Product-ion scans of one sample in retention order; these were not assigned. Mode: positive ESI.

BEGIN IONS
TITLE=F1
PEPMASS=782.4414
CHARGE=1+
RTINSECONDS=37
432.689 11
430.694 12
374.731 26
372.736 28
370.740 10
316.774 19
314.778 36
312.780 14
258.816 37
256.819 100
254.822 55
198.861 31
196.864 23
80.947 25
END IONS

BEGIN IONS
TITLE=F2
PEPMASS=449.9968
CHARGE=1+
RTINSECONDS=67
449.997 25
432.136 7
432.090 4
404.101 3
386.130 3
265.039 100
264.032 8
247.052 3
221.049 65
220.043 5
193.055 3
188.069 6
171.076 3
59.060 23
END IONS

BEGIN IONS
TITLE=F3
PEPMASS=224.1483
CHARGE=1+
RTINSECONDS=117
206.154 11
206.115 34
206.079 100
206.042 20
196.095 24
188.106 11
178.121 23
178.084 31
178.049 12
164.069 13
97.052 8
END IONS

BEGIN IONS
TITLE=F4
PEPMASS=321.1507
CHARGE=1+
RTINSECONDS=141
321.149 100
304.143 9
303.139 84
END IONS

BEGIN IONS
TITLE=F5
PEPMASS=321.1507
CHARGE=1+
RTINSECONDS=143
321.150 100
304.143 9
303.140 84
END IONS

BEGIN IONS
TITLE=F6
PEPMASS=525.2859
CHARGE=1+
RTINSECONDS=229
525.285 100
END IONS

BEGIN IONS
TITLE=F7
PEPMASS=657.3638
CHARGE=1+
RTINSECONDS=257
657.363 100
END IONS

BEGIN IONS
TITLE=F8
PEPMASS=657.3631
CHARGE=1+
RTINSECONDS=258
657.499 3
657.460 3
657.362 100
END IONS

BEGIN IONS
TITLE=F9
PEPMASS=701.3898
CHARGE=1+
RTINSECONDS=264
701.388 100
END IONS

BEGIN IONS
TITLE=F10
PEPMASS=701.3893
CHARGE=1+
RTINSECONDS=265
701.539 3
701.494 3
701.388 100
END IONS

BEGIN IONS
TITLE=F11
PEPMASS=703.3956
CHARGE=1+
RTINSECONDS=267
703.394 100
702.496 3
702.392 97
END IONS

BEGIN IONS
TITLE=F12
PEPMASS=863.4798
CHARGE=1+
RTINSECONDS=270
863.685 3
863.618 3
863.476 100
END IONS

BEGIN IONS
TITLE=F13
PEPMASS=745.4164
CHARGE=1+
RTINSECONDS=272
745.414 100
END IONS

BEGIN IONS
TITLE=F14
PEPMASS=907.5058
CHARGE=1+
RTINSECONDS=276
907.724 4
907.657 4
907.502 100
END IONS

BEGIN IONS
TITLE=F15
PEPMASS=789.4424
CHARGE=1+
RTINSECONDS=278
789.440 100
END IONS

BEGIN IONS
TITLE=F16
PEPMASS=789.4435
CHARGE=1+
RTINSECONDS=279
789.620 3
789.563 3
789.440 100
END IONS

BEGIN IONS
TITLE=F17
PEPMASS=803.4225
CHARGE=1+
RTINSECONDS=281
803.420 100
745.413 1
451.213 1
407.186 1
363.161 1
319.133 1
END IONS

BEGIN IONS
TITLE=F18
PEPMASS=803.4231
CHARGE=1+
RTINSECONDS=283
803.420 100
746.409 1
745.421 1
481.255 1
437.232 1
393.207 1
363.158 1
END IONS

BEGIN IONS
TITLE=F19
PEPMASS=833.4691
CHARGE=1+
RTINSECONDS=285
833.664 4
833.600 4
833.466 100
END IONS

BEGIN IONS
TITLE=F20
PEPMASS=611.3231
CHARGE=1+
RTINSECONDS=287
611.321 100
END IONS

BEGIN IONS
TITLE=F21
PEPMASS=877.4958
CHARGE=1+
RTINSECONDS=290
877.704 3
877.492 100
END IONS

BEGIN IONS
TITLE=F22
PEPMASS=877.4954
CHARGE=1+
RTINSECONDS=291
877.493 100
481.257 1
END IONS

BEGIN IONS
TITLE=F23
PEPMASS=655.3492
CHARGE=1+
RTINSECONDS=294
655.347 100
END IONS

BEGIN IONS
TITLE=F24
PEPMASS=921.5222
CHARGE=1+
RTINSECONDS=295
921.747 4
921.672 5
921.518 100
END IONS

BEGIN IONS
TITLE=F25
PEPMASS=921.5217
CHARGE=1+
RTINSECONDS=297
921.747 4
921.672 5
921.518 100
END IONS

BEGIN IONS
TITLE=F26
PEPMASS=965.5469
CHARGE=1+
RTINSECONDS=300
965.790 4
965.711 4
965.543 100
END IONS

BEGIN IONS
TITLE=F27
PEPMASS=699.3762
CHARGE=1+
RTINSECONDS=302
699.373 100
393.205 1
END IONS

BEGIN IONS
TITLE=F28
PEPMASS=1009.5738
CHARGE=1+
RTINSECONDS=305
1009.832 4
1009.745 6
1009.570 100
END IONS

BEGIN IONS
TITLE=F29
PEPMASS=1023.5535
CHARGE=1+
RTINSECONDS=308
1023.549 100
539.261 1
495.235 1
451.210 1
407.188 1
END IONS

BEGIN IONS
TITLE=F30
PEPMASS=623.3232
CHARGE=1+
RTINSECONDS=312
623.321 100
END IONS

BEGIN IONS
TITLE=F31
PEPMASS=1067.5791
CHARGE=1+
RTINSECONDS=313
1067.765 5
1067.574 100
END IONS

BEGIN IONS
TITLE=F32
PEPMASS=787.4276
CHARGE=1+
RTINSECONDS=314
787.425 100
596.953 1
520.323 1
489.040 1
444.765 1
437.227 1
417.922 1
348.300 1
271.080 1
231.165 1
208.077 1
147.145 1
133.085 2
89.059 2
END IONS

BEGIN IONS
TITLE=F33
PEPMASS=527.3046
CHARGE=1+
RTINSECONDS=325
527.298 100
510.938 3
384.880 3
234.886 3
231.066 2
201.110 10
191.961 3
183.101 3
END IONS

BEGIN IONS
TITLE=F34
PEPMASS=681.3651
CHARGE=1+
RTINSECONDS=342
681.363 100
END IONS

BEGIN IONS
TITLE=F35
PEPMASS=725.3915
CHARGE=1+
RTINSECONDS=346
725.389 100
END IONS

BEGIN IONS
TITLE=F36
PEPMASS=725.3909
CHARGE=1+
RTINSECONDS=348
725.389 100
END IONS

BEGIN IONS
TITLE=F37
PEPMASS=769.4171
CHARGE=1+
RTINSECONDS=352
769.588 3
769.537 3
769.414 100
END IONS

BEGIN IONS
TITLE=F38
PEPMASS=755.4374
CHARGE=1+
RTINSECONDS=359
755.434 100
481.253 1
437.230 2
393.204 2
END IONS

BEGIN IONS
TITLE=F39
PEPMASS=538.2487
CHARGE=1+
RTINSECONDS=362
538.247 14
411.339 19
410.335 56
393.331 7
392.325 25
238.179 7
227.211 4
220.169 3
157.141 10
156.137 100
END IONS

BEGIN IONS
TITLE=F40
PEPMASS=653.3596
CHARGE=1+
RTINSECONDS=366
653.358 100
652.355 52
END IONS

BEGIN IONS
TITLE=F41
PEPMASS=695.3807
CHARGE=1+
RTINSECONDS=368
695.527 3
695.480 3
695.378 100
END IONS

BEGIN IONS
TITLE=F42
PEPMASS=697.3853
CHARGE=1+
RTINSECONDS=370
697.534 3
697.493 3
697.384 100
696.485 2
696.382 49
END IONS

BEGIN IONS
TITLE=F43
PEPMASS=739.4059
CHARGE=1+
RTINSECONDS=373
739.568 3
739.518 3
739.404 100
END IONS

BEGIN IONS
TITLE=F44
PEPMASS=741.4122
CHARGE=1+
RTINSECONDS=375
741.411 100
700.929 1
700.379 1
696.366 1
581.968 1
412.806 1
330.251 1
230.945 1
197.962 1
168.183 1
104.871 1
83.986 1
77.004 1
END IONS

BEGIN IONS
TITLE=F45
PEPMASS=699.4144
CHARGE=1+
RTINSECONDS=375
699.422 100
691.456 6
486.465 6
456.829 7
422.942 6
393.208 15
349.181 18
285.168 12
165.984 6
159.051 6
117.088 6
109.142 6
94.015 6
68.082 6
END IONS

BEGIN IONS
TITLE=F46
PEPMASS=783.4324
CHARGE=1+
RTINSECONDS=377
783.610 3
783.430 100
END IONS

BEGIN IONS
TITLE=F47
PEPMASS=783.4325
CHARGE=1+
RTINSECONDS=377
783.610 3
783.430 100
END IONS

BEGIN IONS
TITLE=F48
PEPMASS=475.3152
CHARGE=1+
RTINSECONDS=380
475.310 100
458.310 1
457.304 14
447.318 2
439.296 1
411.297 1
309.216 2
276.194 4
247.168 3
229.156 3
180.100 1
133.085 1
95.085 1
89.059 2
END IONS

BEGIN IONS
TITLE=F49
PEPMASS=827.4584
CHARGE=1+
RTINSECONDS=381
827.651 3
827.456 100
END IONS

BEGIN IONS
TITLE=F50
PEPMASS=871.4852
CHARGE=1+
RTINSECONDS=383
871.691 3
871.630 3
871.482 100
END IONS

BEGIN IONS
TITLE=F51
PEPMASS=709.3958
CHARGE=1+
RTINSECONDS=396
709.395 100
END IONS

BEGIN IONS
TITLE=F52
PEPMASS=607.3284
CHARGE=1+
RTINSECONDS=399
607.334 100
573.283 1
419.220 1
END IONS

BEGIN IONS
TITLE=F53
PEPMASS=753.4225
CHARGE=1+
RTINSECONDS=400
753.419 100
END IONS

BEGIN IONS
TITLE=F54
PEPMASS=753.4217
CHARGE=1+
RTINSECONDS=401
753.420 100
END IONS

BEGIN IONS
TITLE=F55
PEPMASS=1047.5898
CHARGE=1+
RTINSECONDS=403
1047.584 100
357.158 1
END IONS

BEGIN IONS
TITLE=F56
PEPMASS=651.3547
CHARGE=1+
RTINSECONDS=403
463.248 100
END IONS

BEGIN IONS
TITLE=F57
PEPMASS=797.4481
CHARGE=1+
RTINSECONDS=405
797.445 100
393.206 1
END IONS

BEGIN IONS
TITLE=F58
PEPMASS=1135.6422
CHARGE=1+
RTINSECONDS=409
1135.636 100
1086.305 3
993.240 3
799.752 2
678.517 2
486.883 2
477.342 2
219.861 3
207.958 2
186.135 2
178.931 2
169.219 2
166.022 3
86.119 2
END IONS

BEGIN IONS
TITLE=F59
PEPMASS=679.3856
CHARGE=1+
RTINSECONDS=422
679.383 100
END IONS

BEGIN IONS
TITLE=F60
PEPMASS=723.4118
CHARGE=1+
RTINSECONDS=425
723.409 100
END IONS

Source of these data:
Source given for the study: environmental samples
Instrument: LTQ Orbitrap Elite
Material: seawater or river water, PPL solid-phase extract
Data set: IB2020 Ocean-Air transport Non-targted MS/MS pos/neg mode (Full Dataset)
